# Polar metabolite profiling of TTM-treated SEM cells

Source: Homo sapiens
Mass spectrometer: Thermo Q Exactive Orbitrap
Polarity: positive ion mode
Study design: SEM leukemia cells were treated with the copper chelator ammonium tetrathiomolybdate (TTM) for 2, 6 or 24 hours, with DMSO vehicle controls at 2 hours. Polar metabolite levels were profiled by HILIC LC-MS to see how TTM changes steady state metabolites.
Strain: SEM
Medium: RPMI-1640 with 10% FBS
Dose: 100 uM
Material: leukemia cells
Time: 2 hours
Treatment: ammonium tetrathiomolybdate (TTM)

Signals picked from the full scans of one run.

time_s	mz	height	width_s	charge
175	188.092	4.2e5	32	-
175	141.103	4.2e5	16	-
175	253.129	1.7e5	13	-
175	259.045	1.2e5	15	-
175	174.113	1.0e5	8	-
177	237.088	3.0e5	63	-
177	145.043	1.8e5	14	-
177	193.098	1.8e5	42	-
177	114.111	1.8e5	92	-
177	142.123	1.7e5	54	-
177	199.080	1.6e5	21	-
177	112.040	1.6e5	15	-
177	169.069	1.3e5	7	-
177	291.254	1.1e5	8	-
178	140.082	4.3e5	20	-
178	180.066	4.1e5	61	-
178	181.098	3.9e5	39	-
178	123.092	2.4e5	91	-
178	136.022	2.0e5	56	-
178	164.071	1.9e5	29	-
178	250.052	1.7e5	60	-
178	97.040	1.5e5	8	-
178	304.282	1.4e5	20	-
178	211.170	1.2e5	14	-
179	246.170	7.8e5	17	-
179	224.056	2.5e5	14	-
179	116.144	1.9e5	118	-
179	156.102	1.4e5	35	-
179	308.280	1.3e5	12	-
179	568.994	1.2e5	16	-
179	279.181	1.2e5	21	-
179	223.072	1.1e5	10	-
180	204.124	1.5e5	10	-
180	236.104	1.5e5	12	-
180	188.129	1.1e5	24	-
180	214.108	1.1e5	8	-
181	479.947	7.3e5	31	1
181	498.881	4.9e5	22	-
181	212.103	4.8e5	28	-
181	196.109	3.3e5	22	-
181	314.088	1.5e5	9	-
181	693.995	1.4e5	7	-
181	680.481	1.2e5	9	-
181	309.109	1.2e5	8	-
181	414.007	1.2e5	28	-
182	97.076	7.8e5	14	-
182	108.045	4.1e5	26	-
182	159.158	2.5e5	107	-
182	279.098	1.5e5	17	-
182	222.088	1.5e5	21	-
182	172.054	1.4e5	9	-
182	167.046	1.2e5	10	-
182	165.114	1.1e5	16	-
182	195.114	9.7e4	7	-
183	187.072	6.3e5	23	-
183	166.098	3.1e5	89	-
183	116.107	2.6e5	32	-
183	101.071	1.9e5	15	-
183	570.459	1.5e5	9	-
183	96.064	1.3e5	10	-
183	304.319	1.1e5	8	-
185	190.098	9.1e5	13	-
185	210.197	3.2e5	67	-
185	194.093	2.7e5	23	-
185	154.087	2.5e5	83	-
185	344.098	1.9e5	18	-
185	113.067	1.7e5	8	-
185	96.081	1.7e5	79	-
185	358.369	1.5e5	10	-
185	117.114	1.4e5	9	-
185	193.003	1.4e5	15	-
185	219.077	1.3e5	23	-
185	512.417	1.2e5	13	-
185	152.035	1.1e5	6	-
186	238.119	3.6e5	32	-
186	114.068	1.8e5	8	-
186	708.513	1.4e5	10	-
187	170.045	7.0e5	21	-
187	505.983	3.6e5	15	-
187	202.108	2.5e5	24	-
187	249.087	2.3e5	43	-
187	218.066	1.6e5	14	-
187	119.090	1.4e5	68	-
188	183.113	2.8e5	52	-
188	156.150	2.7e5	39	-
188	193.062	2.5e5	18	-
188	233.093	1.9e5	20	-
188	327.119	1.8e5	9	-
188	161.071	1.7e5	10	-
188	156.102	1.5e5	7	-
188	268.082	1.5e5	13	-
188	80.050	1.3e5	13	-
189	138.079	2.6e5	41	-
189	136.087	1.8e5	39	-
190	482.907	7.0e5	30	-
190	185.079	5.2e5	26	-
190	389.026	2.2e5	20	-
190	230.066	1.8e5	18	-
190	221.104	1.5e5	13	-
192	347.145	8.3e5	14	-
192	311.074	7.7e5	10	-
192	478.955	7.2e5	32	-
192	307.077	3.5e5	17	-
192	241.119	3.4e5	36	-
192	222.077	2.2e5	18	-
192	381.022	2.2e5	10	-
192	166.050	2.1e5	76	-
192	168.079	1.9e5	18	-
192	211.072	1.9e5	29	-
192	210.101	1.8e5	43	-
192	157.134	1.6e5	75	-
193	267.098	3.6e5	54	-
193	376.167	3.5e5	16	-
193	545.060	3.4e5	20	-
193	288.070	3.2e5	22	-
193	238.072	3.1e5	59	-
193	401.185	2.9e5	8	-
193	910.852	2.7e5	20	-
193	223.108	2.1e5	78	-
193	90.092	1.7e5	77	-
193	278.248	1.7e5	6	-
193	278.146	1.5e5	16	-
193	169.094	1.4e5	10	-
194	119.061	7.7e5	21	-
194	208.082	7.7e5	13	-
194	192.082	6.9e5	11	-
194	342.135	3.9e5	11	-
194	154.098	3.3e5	23	-
194	366.048	2.3e5	8	-
194	180.077	2.0e5	22	-
194	159.150	1.9e5	107	-
194	224.092	1.9e5	67	-
194	126.067	1.7e5	11	-
194	281.140	1.7e5	11	-
194	254.103	1.6e5	32	-
194	198.113	1.6e5	13	-
194	286.093	1.4e5	20	-
195	169.061	3.5e5	15	-
195	286.140	2.7e5	20	-
195	445.022	1.9e5	13	-
195	192.066	1.8e5	55	-
195	266.114	1.8e5	37	-
195	452.396	1.5e5	29	-
195	271.129	1.3e5	10	-
196	217.119	3.7e5	16	-
196	351.026	3.7e5	16	-
196	489.002	2.6e5	21	-
196	344.135	2.6e5	10	-
196	435.217	2.5e5	10	-
196	252.087	2.5e5	77	-
196	208.061	2.2e5	66	-
196	469.909	2.2e5	21	-
196	157.170	2.0e5	77	-
196	79.023	1.5e5	8	-
197	263.070	8.0e5	26	-
197	599.059	7.0e5	18	1
197	311.034	6.3e5	24	-
197	185.077	3.5e5	20	-
197	281.114	2.8e5	58	-
197	206.103	2.0e5	6	-
197	142.087	1.8e5	21	-
197	158.191	1.4e5	13	-
197	80.025	1.4e5	14	-
198	532.016	6.9e5	21	-
198	662.023	5.9e5	21	1
198	214.091	5.1e5	65	-
198	357.130	4.8e5	16	-
198	86.060	3.8e5	29	-
198	122.060	3.3e5	25	-
198	141.139	3.2e5	46	-
198	882.875	2.6e5	9	-
198	368.426	2.5e5	29	-
198	341.045	2.4e5	18	-
198	548.012	2.2e5	7	-
198	313.121	2.1e5	11	-
198	142.050	1.9e5	21	-
198	814.690	1.3e5	9	-
200	152.071	7.2e5	33	-
200	150.055	6.5e5	25	-
200	175.054	4.0e5	11	-
200	113.065	3.7e5	10	-
200	154.074	3.3e5	25	-
200	210.092	2.5e5	17	-
200	87.092	2.4e5	80	-
200	121.040	2.4e5	17	-
200	526.433	2.3e5	78	-
200	282.098	1.9e5	30	-
200	536.167	1.8e5	6	-
200	311.124	1.8e5	38	-
200	123.081	1.8e5	9	-
200	193.164	1.4e5	7	-
201	367.044	8.0e5	18	-
201	894.854	5.3e5	15	1
201	459.995	4.1e5	29	-
201	900.861	3.7e5	17	-
201	165.066	3.3e5	24	-
201	184.109	2.7e5	41	-
201	124.076	2.3e5	8	-
201	254.066	2.2e5	20	-
201	100.112	2.2e5	113	-
201	313.176	2.1e5	9	-
201	250.052	1.9e5	8	-
201	112.040	1.9e5	9	-
201	144.175	1.9e5	8	-
201	905.896	1.8e5	21	-
201	80.050	1.8e5	18	-
201	175.123	1.8e5	11	-
202	209.093	8.7e5	34	-
202	234.078	6.2e5	81	-
202	211.108	4.4e5	51	-
202	172.117	4.0e5	38	-
202	118.123	2.7e5	14	-
202	256.130	2.6e5	72	-
202	268.130	2.5e5	25	-
202	877.920	2.5e5	16	-
202	109.040	2.0e5	10	-
203	285.109	7.3e5	31	-
203	346.071	5.0e5	26	-
203	305.142	3.6e5	11	-
203	441.272	3.3e5	136	-
203	297.109	2.9e5	37	-
203	198.088	2.7e5	45	-
203	135.056	2.6e5	28	-
203	188.100	2.4e5	23	-
203	400.245	1.6e5	23	-
204	354.076	4.9e5	21	-
204	428.952	3.9e5	31	-
204	383.075	2.6e5	41	-
204	254.114	1.9e5	38	-
205	113.068	9.1e5	9	-
205	127.051	7.0e5	25	-
205	195.077	4.5e5	64	-
205	113.062	2.7e5	8	-
205	157.069	2.4e5	17	-
205	113.078	2.3e5	16	-
205	116.071	2.2e5	15	-
205	265.082	2.0e5	7	-
205	97.101	1.6e5	11	-
205	187.092	1.5e5	15	-
206	157.061	5.9e5	17	-
206	242.114	4.8e5	42	-
206	242.103	4.4e5	45	-
206	147.056	4.2e5	15	-
206	241.151	2.4e5	21	-
206	193.003	2.0e5	14	-
206	424.364	1.8e5	14	-
206	312.108	1.7e5	14	-
206	194.086	1.5e5	17	-
208	523.957	8.7e5	23	1
208	412.938	5.1e5	25	-
208	253.119	2.1e5	40	-
208	158.166	1.6e5	5	-
208	82.053	1.6e5	10	-
208	128.084	1.5e5	8	-
209	122.072	8.8e5	11	-
209	214.072	8.4e5	63	-
209	445.954	7.9e5	10	-
209	846.908	6.7e5	15	1
209	234.134	4.8e5	31	-
209	210.077	3.4e5	92	-
209	114.055	3.0e5	14	-
209	136.063	2.6e5	24	-
209	237.048	2.1e5	8	-
209	724.529	1.8e5	37	-
209	468.390	1.7e5	11	-
209	109.101	1.6e5	7	-
210	139.039	1.8e5	16	-
210	200.111	1.4e5	9	-
211	144.066	8.5e5	18	-
211	229.091	2.8e5	26	-
211	815.637	2.2e5	34	-
211	213.059	2.0e5	22	-
211	313.176	1.9e5	24	-
211	422.979	1.9e5	16	-
211	814.690	1.7e5	6	-
211	769.559	1.6e5	28	-
211	260.124	1.4e5	6	-
212	197.056	9.7e5	14	-
212	273.120	4.8e5	17	-
212	170.093	4.5e5	17	-
212	215.067	4.0e5	11	-
212	150.113	3.9e5	18	-
212	270.098	3.8e5	29	-
212	172.074	2.6e5	15	-
212	140.082	2.1e5	23	-
212	187.080	2.1e5	11	-
212	735.574	2.0e5	13	-
212	240.098	1.9e5	16	-
212	112.095	1.9e5	116	-
212	249.088	1.4e5	9	-
212	680.480	1.2e5	11	-
213	155.046	7.8e5	14	-
213	229.119	6.6e5	30	-
213	270.316	4.3e5	40	-
213	200.104	3.2e5	16	-
213	772.586	2.6e5	17	-
213	336.065	2.4e5	14	-
213	176.082	2.4e5	10	-
213	806.571	2.0e5	17	-
213	384.296	1.6e5	24	-
214	217.082	6.1e5	18	-
214	438.380	2.7e5	34	-
214	706.539	2.5e5	31	-
214	355.064	2.5e5	11	-
214	782.571	2.4e5	28	-
214	832.587	2.2e5	21	-
214	776.559	2.1e5	9	-
214	792.556	1.5e5	29	-
214	280.082	1.3e5	8	-
216	449.970	8.0e5	34	1
216	411.946	5.1e5	29	-
216	189.087	4.4e5	20	-
216	242.066	3.4e5	38	-
216	245.066	2.4e5	18	-
216	111.494	2.3e5	36	-
216	298.093	2.2e5	24	-
216	813.621	2.1e5	47	-
216	702.544	2.1e5	28	-
216	284.077	1.9e5	5	-
216	730.540	1.9e5	30	-
216	705.588	1.9e5	25	-
216	394.354	1.7e5	15	-
216	295.093	1.7e5	8	-
216	700.573	1.4e5	14	-
216	222.088	1.3e5	17	-
216	84.508	1.1e5	6	-
217	445.947	9.1e5	41	-
217	224.104	3.8e5	44	-
217	164.071	1.2e5	8	-
218	260.077	1.9e5	8	-
218	663.455	1.8e5	13	-
219	262.202	2.4e5	31	-
219	283.093	2.2e5	61	-
219	420.958	2.0e5	23	-
219	408.369	1.6e5	33	-
219	159.077	1.0e5	7	-
220	841.952	8.4e5	31	1
220	213.099	6.9e5	75	-
220	745.559	2.6e5	29	-
220	718.540	2.0e5	44	-
220	791.564	1.9e5	31	-
220	180.087	1.9e5	15	-
220	313.104	1.8e5	17	-
220	775.642	1.7e5	29	-
220	191.165	1.6e5	30	-
220	265.082	1.6e5	22	-
220	259.129	1.5e5	22	-
220	726.544	1.3e5	10	-
221	268.105	3.3e5	22	-
221	449.982	3.2e5	14	-
221	770.569	2.6e5	25	-
221	154.070	2.0e5	33	-
221	424.364	1.6e5	20	-
221	556.444	1.1e5	11	-
222	834.602	2.7e5	23	-
222	285.054	2.6e5	29	-
222	750.544	1.9e5	14	-
222	468.390	1.6e5	16	-
222	190.050	1.5e5	23	-
222	358.369	1.5e5	18	-
222	197.073	1.4e5	15	-
224	335.107	9.2e5	45	1
224	122.060	1.8e5	16	-
224	178.098	1.4e5	16	-
225	376.260	2.8e5	36	-
225	229.200	1.6e5	16	-
225	312.108	1.5e5	9	-
226	421.319	1.7e5	20	-
226	326.254	1.5e5	6	-
226	448.364	1.5e5	30	-
226	136.022	1.1e5	15	-
227	74.060	2.6e5	28	-
227	159.150	1.7e5	15	-
227	332.150	1.7e5	21	-
228	452.396	1.2e5	7	-
229	172.097	2.5e5	20	-
229	185.109	1.9e5	24	-
229	264.079	1.7e5	30	-
229	493.982	1.6e5	22	-
229	123.081	1.1e5	11	-
229	166.098	1.0e5	10	-
231	217.119	2.0e5	20	-
231	275.124	1.3e5	16	-
232	482.406	2.0e5	59	-
232	292.103	1.3e5	7	-
232	173.045	1.3e5	6	-
233	258.081	2.4e5	40	-
233	210.092	2.1e5	40	-
233	147.056	1.7e5	26	-
233	366.076	1.6e5	7	-
233	303.119	1.4e5	7	-
233	185.065	1.3e5	10	-
233	291.254	1.2e5	13	-
233	169.086	1.0e5	11	-
234	314.087	4.1e5	22	-
234	400.245	1.3e5	7	-
235	134.118	4.3e5	15	-
235	160.043	2.2e5	34	-
235	163.076	1.8e5	56	-
235	217.108	1.5e5	13	-
